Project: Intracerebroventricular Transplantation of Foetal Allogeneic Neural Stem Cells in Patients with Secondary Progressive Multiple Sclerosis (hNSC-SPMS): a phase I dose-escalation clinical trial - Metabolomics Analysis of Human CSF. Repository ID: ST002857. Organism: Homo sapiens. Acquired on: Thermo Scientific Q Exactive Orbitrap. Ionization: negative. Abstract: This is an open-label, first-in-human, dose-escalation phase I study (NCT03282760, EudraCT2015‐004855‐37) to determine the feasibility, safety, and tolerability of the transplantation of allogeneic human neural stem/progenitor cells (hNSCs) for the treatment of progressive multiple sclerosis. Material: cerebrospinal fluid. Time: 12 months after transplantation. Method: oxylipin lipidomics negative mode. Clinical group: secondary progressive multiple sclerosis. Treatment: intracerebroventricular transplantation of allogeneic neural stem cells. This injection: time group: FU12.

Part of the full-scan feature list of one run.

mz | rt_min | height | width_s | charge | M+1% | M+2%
475.1316 | 5.73 | 2.5e5 | 2 | 1 | 49 | 26
521.1372 | 5.73 | 1.3e5 | 2 | 1 | 44 | 24
613.0762 | 5.74 | 1.0e5 | 3 | 1 | 54 | 44
785.0547 | 5.74 | 8.1e4 | 4 | 1 | 66 | 68
795.1481 | 5.74 | 1.2e5 | 2 | 1 | 68 | 92
156.9800 | 5.74 | 2.5e4 | 4 | - | - | -
216.1236 | 5.74 | 2.5e4 | 4 | - | - | -
659.0272 | 5.75 | 2.2e5 | 2 | 1 | 55 | 40
669.1210 | 5.75 | 1.0e5 | 2 | - | - | -
641.0140 | 5.75 | 4.2e4 | 5 | - | - | -
656.0694 | 5.75 | 4.0e4 | 2 | - | - | -
597.0806 | 5.76 | 8.5e4 | 3 | 1 | 55 | 44
669.4593 | 5.76 | 2.5e4 | 2 | - | - | -
143.0451 | 5.77 | 1.6e5 | 4 | - | - | -
539.0929 | 5.77 | 1.5e5 | 2 | 1 | 32 | 18
589.0702 | 5.77 | 1.1e5 | 1 | 1 | 47 | 25
771.1161 | 5.77 | 7.8e4 | 2 | 1 | 78 | 50
477.3432 | 5.77 | 5.6e4 | 2 | - | - | -
274.9719 | 5.77 | 4.6e4 | 2 | - | - | -
686.1148 | 5.77 | 4.2e4 | 3 | 1 | 65 | -
419.0508 | 5.77 | 3.3e5 | 3 | 1 | 29 | 16
701.1663 | 5.77 | 2.0e5 | 3 | 1 | 57 | 35
347.0112 | 5.77 | 1.4e5 | 2 | - | - | -
304.9644 | 5.77 | 1.2e5 | 2 | - | - | -
423.0095 | 5.77 | 1.2e5 | 3 | 1 | 34 | -
699.1483 | 5.77 | 1.1e5 | 3 | 1 | 48 | -
465.0564 | 5.77 | 1.1e5 | 3 | 1 | 39 | -
643.1053 | 5.77 | 1.1e5 | 5 | - | - | -
538.0961 | 5.77 | 1.1e5 | 2 | - | - | -
703.1428 | 5.77 | 6.4e4 | 2 | - | - | -
389.0584 | 5.77 | 4.4e4 | 3 | - | - | -
232.9243 | 5.77 | 4.0e4 | 2 | - | - | -
393.0169 | 5.77 | 4.0e4 | 1 | - | - | -
754.1909 | 5.77 | 3.2e4 | 2 | - | - | -
705.1420 | 5.77 | 2.7e4 | 3 | - | - | -
696.1472 | 5.78 | 2.5e5 | 3 | 1 | 66 | 54
695.1660 | 5.78 | 1.4e5 | 3 | - | - | -
710.1656 | 5.78 | 9.2e4 | 4 | 1 | 67 | 53
681.1512 | 5.78 | 8.1e4 | 3 | 1 | 70 | 69
463.0957 | 5.78 | 6.9e4 | 1 | - | - | -
571.1120 | 5.78 | 6.2e4 | 3 | 1 | 51 | 73
301.0056 | 5.78 | 5.0e4 | 2 | - | - | -
713.1639 | 5.78 | 4.5e4 | 2 | - | - | -
739.1912 | 5.78 | 4.4e4 | 1 | - | - | -
415.0924 | 5.78 | 4.3e4 | 2 | - | - | -
715.1818 | 5.78 | 4.1e4 | 3 | - | - | -
725.1762 | 5.78 | 2.9e4 | 2 | - | - | -
350.9696 | 5.78 | 2.8e4 | 2 | - | - | -
719.1494 | 5.78 | 2.5e5 | 2 | 1 | 55 | 84
137.0264 | 5.78 | 7.8e4 | 4 | - | - | -
519.8346 | 5.78 | 6.0e4 | 3 | - | - | -
127.0388 | 5.78 | 3.5e4 | 2 | - | - | -
225.1240 | 5.78 | 3.4e4 | 2 | - | - | -
680.1549 | 5.78 | 3.4e4 | 2 | - | - | -
343.0526 | 5.78 | 3.2e4 | 2 | - | - | -
450.0788 | 5.78 | 2.9e4 | 2 | - | - | -
210.0879 | 5.78 | 2.4e4 | 3 | - | - | -
704.1667 | 5.78 | 2.0e4 | 2 | - | - | -
224.0316 | 5.79 | 2.4e5 | 5 | - | - | -
165.2610 | 5.79 | 2.2e5 | 1 | - | - | -
164.8172 | 5.79 | 1.3e5 | 2 | - | - | -
522.3245 | 5.79 | 9.1e4 | 3 | 1 | 50 | -
210.0658 | 5.79 | 8.5e4 | 4 | - | - | -
746.1678 | 5.79 | 7.7e4 | 2 | 1 | 53 | 45
211.0458 | 5.79 | 6.3e4 | 2 | - | - | -
773.2049 | 5.79 | 5.9e4 | 2 | 1 | 50 | 45
313.6566 | 5.79 | 5.6e4 | 2 | - | - | -
524.3299 | 5.79 | 2.9e4 | 2 | - | - | -
299.0509 | 5.79 | 2.6e4 | 3 | - | - | -
194.0815 | 5.79 | 2.3e4 | 4 | - | - | -
164.8204 | 5.79 | 1.4e5 | 1 | - | - | -
519.8539 | 5.79 | 5.7e4 | 2 | - | - | -
599.0602 | 5.79 | 5.4e4 | 4 | - | - | -
150.9878 | 5.79 | 5.1e4 | 4 | - | - | -
640.1286 | 5.79 | 4.2e4 | 3 | - | - | -
169.0337 | 5.79 | 3.9e4 | 2 | - | - | -
312.5049 | 5.79 | 3.5e4 | 2 | - | - | -
118.9612 | 5.79 | 2.8e4 | 2 | - | - | -
755.1908 | 5.79 | 2.8e4 | 2 | - | - | -
641.1070 | 5.80 | 2.8e5 | 5 | 1 | 56 | -
240.0637 | 5.80 | 1.8e5 | 2 | - | - | -
734.0959 | 5.80 | 1.8e5 | 2 | 1 | 72 | 39
756.1149 | 5.80 | 1.1e5 | 2 | - | - | -
491.9976 | 5.80 | 8.0e4 | 4 | - | - | -
584.0465 | 5.80 | 5.2e4 | 4 | - | - | -
644.1056 | 5.80 | 5.1e4 | 4 | - | - | -
323.2206 | 5.80 | 2.7e4 | 2 | - | - | -
357.0139 | 5.81 | 9.0e4 | 5 | 1 | 26 | -
757.1147 | 5.81 | 8.7e4 | 2 | - | - | -
758.1136 | 5.81 | 8.4e4 | 2 | 1 | 51 | -
255.2328 | 5.81 | 1.9e5 | 3 | - | - | -
283.2643 | 5.81 | 3.1e4 | 3 | - | - | -
447.0643 | 5.82 | 9.7e4 | 5 | 1 | 41 | -
281.2487 | 5.82 | 3.1e4 | 1 | - | - | -
171.0765 | 5.82 | 2.5e4 | 2 | - | - | -
667.1418 | 5.82 | 1.7e5 | 2 | 1 | 59 | -
685.1519 | 5.82 | 1.6e5 | 2 | 1 | 64 | 49
721.1271 | 5.82 | 8.6e4 | 2 | 1 | 49 | 72
750.1441 | 5.82 | 2.9e4 | 3 | - | - | -
565.1092 | 5.82 | 2.5e4 | 1 | - | - | -
595.4944 | 5.82 | 2.2e4 | 2 | - | - | -
793.1691 | 5.83 | 1.8e5 | 2 | 1 | 68 | 76
223.3756 | 5.83 | 9.4e4 | 4 | - | - | -
239.4451 | 5.83 | 8.3e4 | 4 | - | - | -
151.0613 | 5.83 | 4.0e4 | 63 | - | - | -
206.9964 | 5.83 | 3.7e4 | 5 | - | - | -
313.6579 | 5.83 | 2.6e4 | 4 | - | - | -
625.1488 | 5.83 | 2.9e5 | 2 | 1 | 54 | 43
797.1268 | 5.83 | 2.3e5 | 2 | 1 | 73 | 79
579.0701 | 5.83 | 2.3e5 | 2 | 1 | 53 | 34
715.1259 | 5.83 | 2.1e5 | 2 | 1 | 59 | -
761.1504 | 5.83 | 2.0e5 | 2 | 1 | 61 | 47
490.9964 | 5.83 | 1.8e5 | 4 | - | - | -
655.0668 | 5.83 | 1.5e5 | 2 | 1 | 50 | 32
581.1045 | 5.83 | 8.8e4 | 2 | - | - | -
283.0858 | 5.83 | 8.0e4 | 3 | - | - | -
492.9959 | 5.83 | 5.4e4 | 4 | - | - | -
565.0169 | 5.83 | 4.3e4 | 5 | 1 | 51 | -
463.0590 | 5.83 | 2.9e4 | 2 | - | - | -
159.0403 | 5.84 | 4.1e4 | 6 | - | - | -
222.6786 | 5.85 | 5.8e4 | 4 | - | - | -
238.6721 | 5.85 | 5.2e4 | 4 | - | - | -
732.0672 | 5.86 | 2.4e5 | 3 | - | - | -
657.1586 | 5.86 | 2.2e5 | 18 | - | - | -
659.1580 | 5.86 | 3.6e4 | 13 | - | - | -
200.0572 | 5.86 | 2.2e4 | 2 | - | - | -
653.0864 | 5.86 | 2.5e5 | 5 | - | - | -
733.0654 | 5.86 | 1.8e5 | 4 | 1 | 47 | 21
641.0151 | 5.86 | 2.9e4 | 2 | - | - | -
240.0637 | 5.87 | 1.2e5 | 2 | - | - | -
713.0553 | 5.87 | 4.2e4 | 3 | - | - | -
779.1163 | 5.88 | 1.7e5 | 3 | 1 | 68 | 87
283.2643 | 5.89 | 1.6e5 | 2 | - | - | -
171.0554 | 5.89 | 2.9e4 | 4 | - | - | -
654.0870 | 5.89 | 1.6e5 | 5 | - | - | -
655.0878 | 5.89 | 1.2e5 | 5 | 1 | 41 | -
773.2062 | 5.89 | 6.0e4 | 3 | - | - | -
768.1878 | 5.89 | 3.0e4 | 2 | - | - | -
214.1082 | 5.89 | 2.3e4 | 2 | - | - | -
719.1495 | 5.90 | 1.9e5 | 4 | 1 | 66 | 77
749.1355 | 5.90 | 1.1e5 | 5 | 1 | 29 | -
752.1944 | 5.90 | 7.5e4 | 2 | 1 | 74 | 64
767.2088 | 5.90 | 4.3e4 | 2 | - | - | -
614.1307 | 5.90 | 3.6e4 | 2 | - | - | -
766.2092 | 5.90 | 3.4e4 | 2 | - | - | -
567.0885 | 5.90 | 2.8e5 | 2 | 1 | 39 | 28
563.1294 | 5.90 | 6.6e4 | 2 | - | - | -
224.0312 | 5.91 | 1.1e5 | 3 | - | - | -
163.0697 | 5.91 | 2.1e4 | 6 | - | - | -
584.1390 | 5.91 | 2.1e4 | 3 | - | - | -
194.0465 | 5.92 | 3.1e4 | 3 | - | - | -
154.0275 | 5.92 | 3.0e4 | 3 | - | - | -
669.1435 | 5.92 | 2.9e4 | 2 | - | - | -
658.1590 | 5.92 | 7.9e4 | 26 | - | - | -
180.0560 | 5.92 | 2.3e4 | 3 | - | - | -
144.0655 | 5.93 | 3.3e4 | 34 | - | - | -
285.0652 | 5.93 | 2.2e4 | 2 | - | - | -
175.0697 | 5.94 | 2.5e4 | 4 | - | - | -
200.0460 | 5.94 | 2.3e4 | 3 | - | - | -
202.0727 | 5.94 | 2.2e4 | 3 | - | - | -
253.1194 | 5.94 | 2.0e4 | 3 | - | - | -
185.0713 | 5.95 | 2.2e4 | 2 | - | - | -
311.2957 | 5.95 | 7.6e4 | 2 | - | - | -
491.3594 | 5.95 | 5.2e4 | 5 | - | - | -
116.9273 | 5.95 | 3.1e4 | 7 | - | - | -
220.0723 | 5.95 | 2.2e4 | 7 | - | - | -
767.5319 | 5.96 | 3.3e4 | 2 | - | - | -
115.9194 | 5.97 | 3.1e4 | 13 | - | - | -
135.0664 | 5.98 | 2.5e4 | 8 | - | - | -
114.0741 | 5.98 | 2.0e4 | 4 | - | - | -
795.5637 | 5.98 | 4.9e4 | 2 | - | - | -
781.5477 | 5.98 | 4.7e4 | 3 | - | - | -
497.0928 | 5.98 | 3.4e4 | 25 | - | - | -
159.0404 | 5.98 | 3.1e4 | 8 | - | - | -
473.3998 | 5.99 | 2.9e4 | 2 | - | - | -
229.0728 | 5.99 | 2.6e4 | 3 | - | - | -
176.0709 | 6.00 | 2.2e4 | 8 | - | - | -
200.0931 | 6.00 | 2.3e4 | 3 | - | - | -
115.0136 | 6.01 | 2.5e4 | 9 | - | - | -
257.1044 | 6.02 | 2.2e4 | 5 | - | - | -
256.1301 | 6.02 | 2.2e4 | 8 | - | - | -
112.0754 | 6.02 | 2.2e4 | 3 | - | - | -
231.1135 | 6.03 | 2.2e4 | 5 | - | - | -
240.0888 | 6.04 | 2.5e4 | 8 | - | - | -
219.0772 | 6.04 | 2.6e4 | 4 | - | - | -
205.0613 | 6.05 | 2.6e4 | 21 | - | - | -
212.1036 | 6.05 | 2.1e4 | 2 | - | - | -
209.0827 | 6.05 | 2.1e4 | 11 | - | - | -
213.1239 | 6.06 | 2.8e4 | 9 | - | - | -
278.1512 | 6.06 | 2.1e4 | 3 | - | - | -
253.1195 | 6.07 | 2.5e4 | 6 | - | - | -
127.0389 | 6.07 | 2.3e4 | 5 | - | - | -
163.0696 | 6.07 | 2.2e4 | 3 | - | - | -
283.0859 | 6.07 | 2.1e4 | 4 | - | - | -
166.0693 | 6.07 | 2.1e4 | 7 | - | - | -
210.0879 | 6.07 | 2.6e4 | 29 | - | - | -
202.1079 | 6.07 | 2.4e4 | 18 | - | - | -
223.3757 | 6.08 | 3.1e4 | 6 | - | - | -
165.2612 | 6.08 | 2.8e4 | 6 | - | - | -
224.1287 | 6.08 | 2.7e4 | 20 | - | - | -
511.2339 | 6.09 | 2.4e4 | 15 | - | - | -
212.0573 | 6.10 | 2.9e4 | 4 | - | - | -
227.1032 | 6.10 | 2.7e4 | 11 | - | - | -
226.0982 | 6.10 | 2.4e4 | 16 | - | - | -
618.4774 | 6.11 | 6.2e4 | 4 | - | - | -
170.1177 | 6.11 | 2.7e4 | 19 | - | - | -
157.0861 | 6.11 | 2.3e4 | 6 | - | - | -
294.1461 | 6.12 | 3.1e4 | 37 | - | - | -
272.1506 | 6.12 | 2.8e4 | 21 | - | - | -
208.0974 | 6.12 | 2.5e4 | 13 | - | - | -
233.1292 | 6.13 | 2.6e4 | 23 | - | - | -
263.1402 | 6.13 | 2.4e4 | 4 | - | - | -
148.0585 | 6.13 | 2.2e4 | 4 | - | - | -
126.0185 | 6.13 | 2.2e4 | 10 | - | - | -
220.0723 | 6.14 | 2.4e4 | 6 | - | - | -
388.0975 | 6.14 | 2.5e4 | 9 | - | - | -
142.0147 | 6.14 | 2.3e4 | 5 | - | - | -
258.1354 | 6.14 | 2.2e4 | 4 | - | - | -
114.0741 | 6.14 | 2.2e4 | 4 | - | - | -
141.0547 | 6.15 | 2.1e4 | 5 | - | - | -
115.0136 | 6.16 | 3.1e4 | 6 | - | - | -
225.1604 | 6.16 | 2.6e4 | 12 | - | - | -
189.0410 | 6.16 | 2.3e4 | 3 | - | - | -
177.0410 | 6.17 | 2.2e4 | 2 | - | - | -
193.0724 | 6.18 | 2.2e4 | 13 | - | - | -
163.0697 | 6.18 | 2.6e4 | 6 | - | - | -
224.0935 | 6.19 | 2.5e4 | 14 | - | - | -
258.1247 | 6.19 | 2.5e4 | 3 | - | - | -
248.1042 | 6.19 | 2.4e4 | 5 | - | - | -
134.0110 | 6.21 | 2.9e4 | 63 | - | - | -
219.0772 | 6.22 | 2.8e4 | 3 | - | - | -
117.0082 | 6.22 | 2.4e4 | 22 | - | - | -
213.1240 | 6.23 | 2.5e4 | 5 | - | - | -
224.1036 | 6.23 | 2.4e4 | 8 | - | - | -
132.0321 | 6.23 | 2.4e4 | 4 | - | - | -
122.0110 | 6.25 | 2.5e4 | 5 | - | - | -
223.0730 | 6.25 | 2.3e4 | 5 | - | - | -
611.1331 | 6.25 | 2.1e4 | 5 | - | - | -
168.0434 | 6.25 | 2.0e4 | 3 | - | - | -
145.0586 | 6.26 | 2.4e4 | 4 | - | - | -
196.0721 | 6.26 | 2.3e4 | 14 | - | - | -
176.0710 | 6.26 | 2.3e4 | 11 | - | - | -
172.0382 | 6.27 | 2.5e4 | 33 | - | - | -
115.0136 | 6.27 | 2.5e4 | 10 | - | - | -
171.0431 | 6.27 | 2.7e4 | 18 | - | - | -
222.0781 | 6.27 | 2.3e4 | 17 | - | - | -
127.0390 | 6.28 | 2.6e4 | 11 | - | - | -
226.1194 | 6.29 | 2.6e4 | 30 | - | - | -
160.0616 | 6.29 | 2.5e4 | 5 | - | - | -
262.1197 | 6.30 | 2.3e4 | 7 | - | - | -
189.0411 | 6.30 | 2.4e4 | 9 | - | - | -
225.0885 | 6.30 | 2.3e4 | 7 | - | - | -
168.0194 | 6.30 | 2.1e4 | 12 | - | - | -
211.0730 | 6.31 | 3.0e4 | 37 | - | - | -
159.0404 | 6.31 | 2.7e4 | 4 | - | - | -
235.1448 | 6.31 | 2.3e4 | 3 | - | - | -
142.0148 | 6.32 | 3.0e4 | 8 | - | - | -
263.1402 | 6.33 | 2.3e4 | 5 | - | - | -
114.0741 | 6.34 | 2.5e4 | 4 | - | - | -
191.0568 | 6.34 | 2.6e4 | 22 | - | - | -
119.0432 | 6.35 | 2.8e4 | 20 | - | - | -
108.0078 | 6.35 | 2.3e4 | 7 | - | - | -
170.1178 | 6.36 | 2.3e4 | 6 | - | - | -
189.0854 | 6.37 | 2.1e4 | 4 | - | - | -
228.0776 | 6.38 | 2.4e4 | 26 | - | - | -
278.1511 | 6.38 | 2.2e4 | 5 | - | - | -
213.1240 | 6.38 | 2.2e4 | 3 | - | - | -
148.0585 | 6.38 | 3.0e4 | 8 | - | - | -
122.0110 | 6.38 | 2.7e4 | 21 | - | - | -
215.0569 | 6.38 | 2.1e4 | 3 | - | - | -
142.0147 | 6.38 | 2.1e4 | 2 | - | - | -
231.1136 | 6.39 | 2.7e4 | 17 | - | - | -
141.0547 | 6.39 | 2.2e4 | 2 | - | - | -
135.0664 | 6.39 | 2.7e4 | 22 | - | - | -
253.1195 | 6.40 | 2.6e4 | 17 | - | - | -
214.1086 | 6.40 | 2.6e4 | 6 | - | - | -
220.0724 | 6.40 | 2.4e4 | 13 | - | - | -
168.0194 | 6.40 | 2.3e4 | 14 | - | - | -
267.1353 | 6.40 | 2.2e4 | 2 | - | - | -
225.1604 | 6.40 | 2.1e4 | 5 | - | - | -
161.0539 | 6.41 | 2.4e4 | 13 | - | - | -
208.0974 | 6.42 | 3.0e4 | 44 | - | - | -
128.0117 | 6.42 | 2.5e4 | 6 | - | - | -
186.0414 | 6.42 | 2.3e4 | 8 | - | - | -
191.1011 | 6.42 | 2.2e4 | 15 | - | - | -
196.0720 | 6.42 | 2.2e4 | 7 | - | - | -
253.1094 | 6.42 | 2.2e4 | 5 | - | - | -
190.0866 | 6.44 | 2.8e4 | 7 | - | - | -
186.0302 | 6.44 | 2.1e4 | 4 | - | - | -
176.0709 | 6.45 | 2.5e4 | 12 | - | - | -
511.2338 | 6.45 | 2.4e4 | 10 | - | - | -
219.0771 | 6.46 | 2.4e4 | 16 | - | - | -
148.0585 | 6.47 | 2.7e4 | 2 | - | - | -
145.0586 | 6.47 | 2.7e4 | 29 | - | - | -
189.0854 | 6.47 | 2.3e4 | 4 | - | - | -
224.1035 | 6.47 | 2.2e4 | 7 | - | - | -
223.0729 | 6.47 | 2.1e4 | 3 | - | - | -
214.0617 | 6.48 | 2.9e4 | 32 | - | - | -
242.0934 | 6.48 | 2.7e4 | 10 | - | - | -
117.0081 | 6.49 | 2.3e4 | 5 | - | - | -
170.1178 | 6.50 | 2.5e4 | 5 | - | - | -
672.1002 | 6.50 | 2.4e4 | 7 | - | - | -
144.0656 | 6.51 | 3.0e4 | 8 | - | - | -
212.1035 | 6.51 | 2.2e4 | 5 | - | - | -
155.0897 | 6.52 | 2.6e4 | 13 | - | - | -
253.1195 | 6.52 | 2.3e4 | 4 | - | - | -
252.1353 | 6.52 | 2.3e4 | 3 | - | - | -
202.0729 | 6.53 | 2.8e4 | 3 | - | - | -
242.0553 | 6.53 | 2.5e4 | 5 | - | - | -
223.3755 | 6.53 | 2.5e4 | 5 | - | - | -
161.0539 | 6.53 | 2.3e4 | 6 | - | - | -
128.0117 | 6.54 | 2.1e4 | 2 | - | - | -
132.0321 | 6.54 | 2.8e4 | 16 | - | - | -
159.0191 | 6.54 | 2.7e4 | 20 | - | - | -
201.1027 | 6.54 | 2.4e4 | 4 | - | - | -
235.1448 | 6.55 | 2.1e4 | 7 | - | - | -
171.0431 | 6.56 | 2.6e4 | 17 | - | - | -
157.0761 | 6.56 | 2.3e4 | 3 | - | - | -
225.0885 | 6.57 | 2.3e4 | 4 | - | - | -
193.0725 | 6.57 | 2.1e4 | 4 | - | - | -
567.0888 | 6.58 | 2.1e4 | 3 | - | - | -
147.0382 | 6.59 | 3.4e4 | 48 | - | - | -
265.1479 | 6.59 | 2.3e4 | 5 | - | - | -
117.0081 | 6.60 | 2.3e4 | 2 | - | - | -
212.1035 | 6.60 | 2.1e4 | 3 | - | - | -
186.0414 | 6.60 | 2.1e4 | 3 | - | - | -
189.0853 | 6.61 | 2.5e4 | 8 | - | - | -
174.0412 | 6.61 | 2.4e4 | 5 | - | - | -
511.2338 | 6.61 | 2.4e4 | 10 | - | - | -
258.1248 | 6.61 | 2.4e4 | 30 | - | - | -
148.0142 | 6.61 | 2.9e4 | 43 | - | - | -
233.0928 | 6.61 | 2.4e4 | 22 | - | - | -
220.0723 | 6.61 | 2.4e4 | 5 | - | - | -
192.0848 | 6.62 | 2.4e4 | 10 | - | - | -
127.0389 | 6.63 | 2.6e4 | 22 | - | - | -
100.9322 | 6.63 | 2.5e4 | 3 | - | - | -
229.0728 | 6.63 | 2.5e4 | 7 | - | - | -
202.0728 | 6.63 | 2.3e4 | 5 | - | - | -
112.0754 | 6.64 | 2.6e4 | 12 | - | - | -
189.0411 | 6.64 | 2.2e4 | 4 | - | - | -
201.1028 | 6.65 | 2.5e4 | 4 | - | - | -
567.0881 | 6.65 | 2.3e4 | 3 | - | - | -
202.1079 | 6.66 | 2.7e4 | 17 | - | - | -
262.1197 | 6.66 | 2.2e4 | 8 | - | - | -
215.0822 | 6.67 | 2.6e4 | 12 | - | - | -
191.1010 | 6.67 | 2.2e4 | 3 | - | - | -
258.1356 | 6.68 | 2.2e4 | 7 | - | - | -
168.0433 | 6.68 | 2.1e4 | 7 | - | - | -
497.0929 | 6.68 | 2.1e4 | 4 | - | - | -
142.0147 | 6.68 | 2.3e4 | 4 | - | - | -
186.0414 | 6.68 | 2.3e4 | 3 | - | - | -
191.0568 | 6.69 | 2.6e4 | 13 | - | - | -
235.1448 | 6.70 | 2.3e4 | 4 | - | - | -
122.0110 | 6.70 | 2.2e4 | 4 | - | - | -
411.1582 | 6.70 | 2.1e4 | 7 | - | - | -
227.1032 | 6.71 | 2.8e4 | 37 | - | - | -
220.0724 | 6.71 | 2.2e4 | 3 | - | - | -
225.1605 | 6.72 | 2.2e4 | 4 | - | - | -
248.1040 | 6.72 | 2.7e4 | 27 | - | - | -
215.0570 | 6.72 | 2.3e4 | 3 | - | - | -
224.1036 | 6.73 | 2.6e4 | 9 | - | - | -
156.0194 | 6.73 | 2.5e4 | 47 | - | - | -
115.0136 | 6.73 | 2.3e4 | 4 | - | - | -
190.0865 | 6.74 | 2.1e4 | 6 | - | - | -
215.0822 | 6.77 | 2.4e4 | 8 | - | - | -
233.1291 | 6.78 | 2.6e4 | 5 | - | - | -
174.0413 | 6.78 | 2.5e4 | 7 | - | - | -
233.0928 | 6.78 | 2.5e4 | 4 | - | - | -
146.0462 | 6.78 | 2.2e4 | 4 | - | - | -
202.0730 | 6.79 | 2.0e4 | 3 | - | - | -
160.0617 | 6.79 | 2.8e4 | 17 | - | - | -
117.0082 | 6.81 | 2.1e4 | 4 | - | - | -
223.0729 | 6.81 | 2.1e4 | 3 | - | - | -
224.0312 | 6.83 | 7.1e4 | 2 | - | - | -
128.0116 | 6.83 | 2.3e4 | 5 | - | - | -
411.1582 | 6.83 | 2.3e4 | 3 | - | - | -
186.0414 | 6.83 | 2.1e4 | 2 | - | - | -
225.0887 | 6.85 | 2.0e4 | 11 | - | - | -
267.1352 | 6.85 | 2.2e4 | 4 | - | - | -
132.0322 | 6.86 | 2.2e4 | 4 | - | - | -
159.0401 | 6.87 | 2.6e4 | 3 | - | - | -
166.0693 | 6.87 | 2.2e4 | 4 | - | - | -
112.0754 | 6.87 | 2.6e4 | 6 | - | - | -
233.1293 | 6.89 | 2.3e4 | 5 | - | - | -
108.0078 | 6.89 | 2.2e4 | 16 | - | - | -
170.1177 | 6.89 | 2.9e4 | 21 | - | - | -
155.0897 | 6.89 | 2.7e4 | 10 | - | - | -
202.1079 | 6.89 | 2.7e4 | 2 | - | - | -
511.2340 | 6.89 | 2.4e4 | 6 | - | - | -
266.1513 | 6.89 | 2.4e4 | 3 | - | - | -
258.1355 | 6.90 | 2.6e4 | 7 | - | - | -
186.0414 | 6.90 | 2.2e4 | 4 | - | - | -
145.0585 | 6.90 | 2.4e4 | 5 | - | - | -
187.9411 | 6.90 | 2.3e4 | 9 | - | - | -
248.1040 | 6.90 | 2.1e4 | 4 | - | - | -
132.0321 | 6.92 | 2.7e4 | 2 | - | - | -
190.0866 | 6.92 | 2.2e4 | 3 | - | - | -
224.0313 | 6.93 | 6.7e4 | 5 | - | - | -
161.0539 | 6.93 | 2.3e4 | 4 | - | - | -
235.1449 | 6.93 | 2.1e4 | 5 | - | - | -
142.0148 | 6.96 | 2.2e4 | 4 | - | - | -
212.1036 | 6.98 | 2.2e4 | 2 | - | - | -
